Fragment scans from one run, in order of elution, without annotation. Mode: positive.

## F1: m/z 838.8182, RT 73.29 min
{184.073, 100}
{587.359, 4}
{565.513, 4}
{403.016, 4}
{737.182, 3}
{775.587, 3}
{339.221, 3}
{384.203, 3}
{264.268, 3}
{272.929, 3}
{268.126, 3}
{125.000, 3}
{576.117, 3}
{134.861, 3}
{590.576, 3}
{337.175, 3}

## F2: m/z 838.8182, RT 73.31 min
{791.777, 100}
{820.908, 71}
{779.676, 56}
{551.636, 52}
{183.989, 50}
{821.887, 47}
{761.448, 42}
{778.641, 39}
{653.556, 35}
{507.608, 28}
{564.679, 25}
{660.860, 22}
{683.560, 21}
{456.387, 19}
{795.078, 19}
{796.923, 19}
{535.357, 18}
{563.357, 17}
{261.266, 16}
{780.637, 16}
{715.531, 15}
{697.221, 15}

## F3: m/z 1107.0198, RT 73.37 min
{1089.118, 100}
{1064.989, 50}
{1065.985, 27}
{1068.462, 18}
{693.945, 18}
{452.075, 17}
{1064.261, 15}
{822.704, 15}
{1079.314, 15}
{537.531, 13}
{778.832, 13}
{400.239, 13}
{1060.252, 12}
{827.063, 12}
{971.917, 11}
{1073.816, 11}
{409.265, 11}
{996.057, 10}
{920.734, 9}
{795.614, 8}
{1009.036, 7}
{902.725, 6}

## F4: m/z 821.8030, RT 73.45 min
{821.801, 100}
{803.701, 11}
{804.704, 7}
{780.505, 5}
{712.944, 5}
{784.997, 4}
{620.349, 4}
{655.640, 3}
{787.930, 3}
{557.737, 3}
{586.518, 3}
{400.339, 3}
{680.867, 3}
{640.767, 3}
{614.749, 2}
{323.388, 2}
{725.989, 2}
{761.625, 2}
{744.530, 2}
{794.302, 2}
{527.547, 2}
{739.639, 2}

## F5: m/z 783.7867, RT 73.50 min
{184.073, 100}
{185.077, 14}
{146.982, 8}
{264.269, 5}
{265.272, 4}

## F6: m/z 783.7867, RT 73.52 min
{724.539, 100}
{184.088, 82}
{603.865, 42}
{765.797, 20}
{723.528, 19}
{602.754, 11}
{725.516, 10}
{621.766, 10}
{185.054, 9}
{695.596, 9}
{387.225, 8}
{642.728, 7}
{600.629, 7}
{597.396, 6}
{524.511, 6}
{713.767, 5}
{538.591, 5}
{753.980, 4}
{445.420, 4}
{415.271, 4}
{312.317, 4}
{481.503, 4}

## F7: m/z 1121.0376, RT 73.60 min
{1103.203, 100}
{1064.886, 27}
{1078.216, 21}
{940.946, 17}
{1073.532, 15}
{1064.267, 14}
{604.650, 13}
{1090.378, 12}
{1048.526, 12}
{950.645, 11}
{904.035, 11}
{423.322, 10}
{977.030, 10}
{707.646, 10}
{1075.955, 10}
{1083.210, 9}
{1066.942, 9}
{819.831, 9}
{601.526, 8}
{454.262, 8}
{793.752, 7}
{990.142, 7}

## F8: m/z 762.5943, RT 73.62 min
{183.991, 100}
{184.973, 10}
{745.759, 8}
{744.764, 5}
{577.629, 3}

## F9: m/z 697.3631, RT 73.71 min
{678.669, 100}
{599.590, 66}
{679.863, 62}
{668.555, 34}
{499.559, 27}
{463.283, 27}
{585.487, 22}
{584.498, 22}
{670.190, 19}
{680.818, 18}
{387.224, 17}
{654.638, 17}
{583.565, 12}
{312.257, 11}
{473.389, 9}
{413.501, 8}
{314.197, 7}
{640.938, 6}

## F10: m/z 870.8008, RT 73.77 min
{852.959, 100}
{423.399, 51}
{451.390, 51}
{429.412, 46}
{485.505, 46}
{457.327, 42}
{513.567, 32}
{479.502, 31}
{541.493, 26}
{827.656, 24}
{785.617, 23}
{574.294, 23}
{729.506, 23}
{401.455, 20}
{811.473, 19}
{852.294, 17}
{529.748, 17}
{686.544, 16}
{395.401, 15}
{703.207, 15}
{813.888, 15}
{828.859, 14}

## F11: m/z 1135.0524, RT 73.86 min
{1089.141, 100}
{1117.229, 85}
{1090.410, 61}
{1020.144, 57}
{1078.859, 57}
{1078.081, 52}
{891.713, 40}
{1088.205, 35}
{1074.109, 31}
{841.701, 31}
{479.558, 30}
{1091.135, 29}
{805.881, 29}
{929.017, 28}
{388.095, 26}
{484.358, 25}
{1021.122, 23}
{880.930, 22}
{1117.838, 22}
{1099.194, 19}
{378.830, 18}
{1107.215, 15}

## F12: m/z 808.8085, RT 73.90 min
{184.073, 100}
{185.076, 11}
{264.267, 6}
{579.126, 4}
{126.000, 4}
{352.669, 4}
{489.806, 3}
{341.149, 3}
{382.954, 3}

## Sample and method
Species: Mus musculus
Mass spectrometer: LTQ Orbitrap Velos
Preparation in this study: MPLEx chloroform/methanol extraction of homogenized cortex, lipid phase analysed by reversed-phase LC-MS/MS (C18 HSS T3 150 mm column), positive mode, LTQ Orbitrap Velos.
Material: brain cortex
Treatment: West Nile virus E218A mutant
Method: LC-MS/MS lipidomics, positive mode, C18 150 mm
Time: 6 days
Strain: C57BL/6J
Extract: MPLEx chloroform/methanol, lipid phase
Data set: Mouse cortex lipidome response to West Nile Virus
